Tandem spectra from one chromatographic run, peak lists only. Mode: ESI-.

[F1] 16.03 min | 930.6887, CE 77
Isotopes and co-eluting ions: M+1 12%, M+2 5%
80.0117 (9), 92.0674 (7), 114.9647 (4), 162.9599 (5), 188.9390 (92), 206.9497 (50), 250.9388 (4), 294.9032 (22), 312.9141 (15), 356.9048 (6), 400.8669 (100), 401.8693 (4), 506.8318 (12), 612.7950 (23), 718.7634 (10)

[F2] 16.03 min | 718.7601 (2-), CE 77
188.9388 (35), 206.9494 (20), 294.9027 (27), 312.9138 (19), 356.9021 (7), 400.8673 (100), 401.8690 (5), 506.8312 (55), 507.8350 (3), 612.7962 (38), 613.7966 (4), 718.7606 (5), 824.7266 (4)

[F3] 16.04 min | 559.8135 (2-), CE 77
92.0674 (24), 114.9647 (5), 145.1482 (3), 188.9390 (61), 189.9422 (4), 206.9497 (39), 250.9400 (6), 294.9031 (38), 312.9140 (31), 356.9034 (12), 400.8670 (100), 401.8680 (7), 402.8728 (4), 506.8312 (32), 612.7942 (13), 614.7731 (3)

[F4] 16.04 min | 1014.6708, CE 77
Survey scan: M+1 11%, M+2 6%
162.9600 (6), 188.9391 (100), 206.9496 (59), 250.9386 (6), 294.9041 (6), 312.9139 (3), 400.8672 (53), 506.8309 (16), 612.7963 (7), 718.7622 (11), 824.7209 (6)

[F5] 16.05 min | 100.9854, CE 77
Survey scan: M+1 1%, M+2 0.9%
56.9955 (100), 60.9929 (84), 80.0117 (8)

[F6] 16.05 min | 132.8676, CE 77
92.0694 (1), 132.8676 (100)

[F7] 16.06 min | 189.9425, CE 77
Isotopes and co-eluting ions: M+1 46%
56.9955 (26), 59.9851 (100)

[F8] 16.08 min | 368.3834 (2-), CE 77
56.9955 (38), 59.9851 (100), 80.0116 (3), 162.9599 (4), 188.9390 (62), 206.9496 (33), 250.9400 (4), 294.9030 (22), 312.9143 (18), 356.9054 (5), 400.8673 (21)

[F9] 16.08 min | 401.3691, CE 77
56.9955 (20), 59.9851 (100), 162.9595 (3), 188.9390 (58), 206.9496 (42), 250.9395 (3), 294.9033 (17), 312.9140 (14), 356.9034 (5)

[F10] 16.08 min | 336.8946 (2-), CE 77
56.9955 (47), 59.9851 (100), 60.9885 (16), 60.9929 (19), 61.9894 (12), 80.0116 (4), 92.0673 (4), 188.9391 (53), 189.9424 (20), 190.9434 (14), 206.9498 (30), 207.9533 (13), 208.9539 (9), 250.9384 (5), 294.9029 (14), 295.9070 (11), 296.9075 (9), 312.9138 (10), 313.9165 (8), 314.9178 (6), 356.9030 (5), 357.9060 (3), 358.9059 (3), 400.8675 (22)

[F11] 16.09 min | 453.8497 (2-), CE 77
80.0116 (8), 84.4288 (6), 92.0696 (19), 96.1399 (7), 114.9646 (13), 188.9388 (100), 206.9493 (52), 250.9395 (13), 252.3717 (6), 294.9030 (43), 312.9137 (47), 356.9026 (30), 375.8182 (6), 376.6198 (7), 400.8676 (88), 411.1178 (6), 526.9081 (6), 602.1773 (7)

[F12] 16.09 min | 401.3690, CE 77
56.9955 (19), 59.9851 (100), 162.9599 (3), 188.9390 (63), 206.9496 (42), 250.9391 (5), 294.9030 (17), 312.9138 (16), 356.9034 (7)

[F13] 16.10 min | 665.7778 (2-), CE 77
92.0673 (17), 114.9652 (4), 162.9591 (3), 188.9389 (71), 206.9497 (35), 207.9535 (4), 294.9017 (22), 312.9150 (24), 356.9032 (9), 400.8673 (100), 401.8716 (5), 402.8688 (5), 506.8318 (38), 559.8159 (5), 580.3828 (3), 612.7958 (36), 613.8018 (5), 650.0200 (3), 718.7652 (19), 824.7272 (8), 855.0666 (3), 930.6960 (3)

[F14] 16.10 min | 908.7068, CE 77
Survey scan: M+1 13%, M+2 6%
80.0115 (6), 92.0642 (10), 92.0702 (13), 100.9854 (5), 114.9649 (6), 152.1659 (4), 162.9595 (6), 173.9122 (5), 188.9390 (100), 189.9408 (4), 206.9494 (57), 255.2313 (4), 294.9026 (20), 312.9136 (12), 328.2480 (4), 345.2752 (4), 356.9053 (7), 400.8676 (95), 501.1607 (5), 506.8310 (11), 612.7949 (22), 718.7572 (9)

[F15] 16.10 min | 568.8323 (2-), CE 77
92.0656 (9), 100.9859 (3), 114.9648 (7), 188.9391 (47), 206.9496 (27), 250.9388 (4), 294.9031 (35), 312.9140 (26), 356.9043 (12), 400.8672 (100), 401.8700 (5), 506.8335 (11), 612.7963 (6), 718.7588 (5), 824.7223 (3)

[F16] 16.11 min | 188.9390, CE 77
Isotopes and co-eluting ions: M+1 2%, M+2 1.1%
56.9955 (26), 59.9851 (100), 188.9392 (11)

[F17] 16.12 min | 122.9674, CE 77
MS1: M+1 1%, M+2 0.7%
56.9955 (18), 59.9851 (100)

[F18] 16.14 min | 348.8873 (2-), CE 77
56.9955 (38), 59.9850 (100), 92.0692 (3), 162.9595 (4), 188.9390 (68), 206.9496 (37), 294.9029 (19), 312.9139 (15), 356.9031 (4), 400.8669 (16)

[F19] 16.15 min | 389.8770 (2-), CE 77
56.9955 (51), 59.9850 (100), 60.9929 (10), 80.0118 (4), 92.0675 (6), 162.9598 (4), 188.9390 (62), 206.9496 (42), 250.9399 (7), 294.9030 (31), 312.9134 (22), 334.8960 (4), 356.9029 (9), 400.8672 (32), 506.8336 (3)

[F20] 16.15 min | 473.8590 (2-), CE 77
79.7052 (13), 80.0114 (15), 88.3415 (10), 92.0646 (19), 92.0706 (20), 108.2906 (12), 114.9650 (17), 188.9393 (64), 206.9496 (43), 279.4109 (12), 294.9030 (29), 312.9130 (21), 400.8661 (100), 612.7931 (20), 880.0927 (14)

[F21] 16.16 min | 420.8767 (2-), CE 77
59.9851 (100), 60.9929 (7), 80.0116 (5), 92.0680 (14), 114.0977 (4), 114.9645 (5), 161.9181 (4), 188.9393 (50), 206.9501 (33), 243.4385 (3), 250.9381 (4), 294.9037 (23), 312.9135 (22), 356.9023 (16), 400.8655 (35), 724.3848 (4), 726.3787 (4)

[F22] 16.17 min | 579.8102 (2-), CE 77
92.0673 (37), 94.5063 (6), 114.9644 (8), 116.8515 (6), 133.4792 (7), 141.5577 (5), 188.9393 (56), 206.9488 (37), 207.9545 (5), 230.8098 (7), 293.8661 (5), 294.9034 (36), 312.9132 (18), 356.9030 (10), 400.8677 (100), 443.0574 (6), 506.8304 (36), 538.9858 (6), 551.3879 (5), 612.7912 (28), 718.7527 (9)

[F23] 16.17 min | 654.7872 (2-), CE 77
92.0653 (29), 92.0715 (8), 135.7239 (5), 137.7796 (5), 150.0907 (6), 188.9393 (53), 206.9499 (36), 232.1313 (5), 243.2827 (5), 284.4557 (5), 294.9022 (27), 312.9136 (23), 340.7082 (5), 356.9032 (13), 400.8674 (100), 401.8740 (12), 402.8674 (6), 506.8322 (28), 612.7924 (28), 687.8276 (7), 718.7573 (12), 1267.0356 (7)

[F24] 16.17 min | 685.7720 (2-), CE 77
119.7824 (5), 128.6131 (6), 162.9596 (6), 165.4786 (6), 180.7115 (5), 188.9386 (88), 206.9491 (45), 208.1685 (5), 281.3751 (6), 294.9035 (27), 312.9140 (14), 356.9054 (7), 400.8666 (100), 401.8691 (8), 402.8671 (6), 420.0350 (5), 506.8302 (38), 559.8140 (21), 612.7939 (47), 646.9382 (6), 718.7592 (24), 824.7211 (14), 930.6787 (10), 1220.6116 (6)

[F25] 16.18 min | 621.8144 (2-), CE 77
106.1704 (9), 152.2817 (8), 188.9387 (66), 206.9493 (34), 294.9037 (20), 300.3740 (9), 312.9123 (8), 400.8671 (100), 437.9558 (10), 506.8318 (43), 612.7968 (27), 923.9747 (9), 1184.5104 (10)

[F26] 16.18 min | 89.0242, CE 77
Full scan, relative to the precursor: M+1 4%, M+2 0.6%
71.0136 (4), 89.0242 (100)

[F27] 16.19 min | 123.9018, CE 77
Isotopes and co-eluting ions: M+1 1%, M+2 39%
56.9956 (20), 59.9851 (100), 123.9018 (89)

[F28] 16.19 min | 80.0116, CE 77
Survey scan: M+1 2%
55.7052 (20), 60.2188 (20), 62.9639 (100), 65.4499 (24)

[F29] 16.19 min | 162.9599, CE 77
56.9955 (78), 59.9851 (100), 80.0117 (7), 122.9674 (33), 140.9779 (24)

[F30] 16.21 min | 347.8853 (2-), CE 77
56.9955 (36), 59.9851 (100), 92.0681 (4), 114.9647 (3), 162.9595 (4), 188.9391 (65), 206.9496 (37), 250.9397 (4), 264.9080 (5), 294.9029 (19), 312.9139 (14), 356.9035 (4), 400.8669 (12)

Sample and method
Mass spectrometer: Thermo Q Exactive Orbitrap
Study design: Ovarian cancer cell lines OVCAR-5 and CaOV3 and their carboplatin-resistant derivatives were compared by untargeted metabolomics to find features of chemoresistance. Media-only controls, extraction blanks and pooled QCs were also run.
Run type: pooled QC
Method: MS/MS negative mode
This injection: material: Cultured cells; chromatography: HILIC; SeQuant ZIC-pHILIC (150 x 4.2 mm, 5 um)
Project: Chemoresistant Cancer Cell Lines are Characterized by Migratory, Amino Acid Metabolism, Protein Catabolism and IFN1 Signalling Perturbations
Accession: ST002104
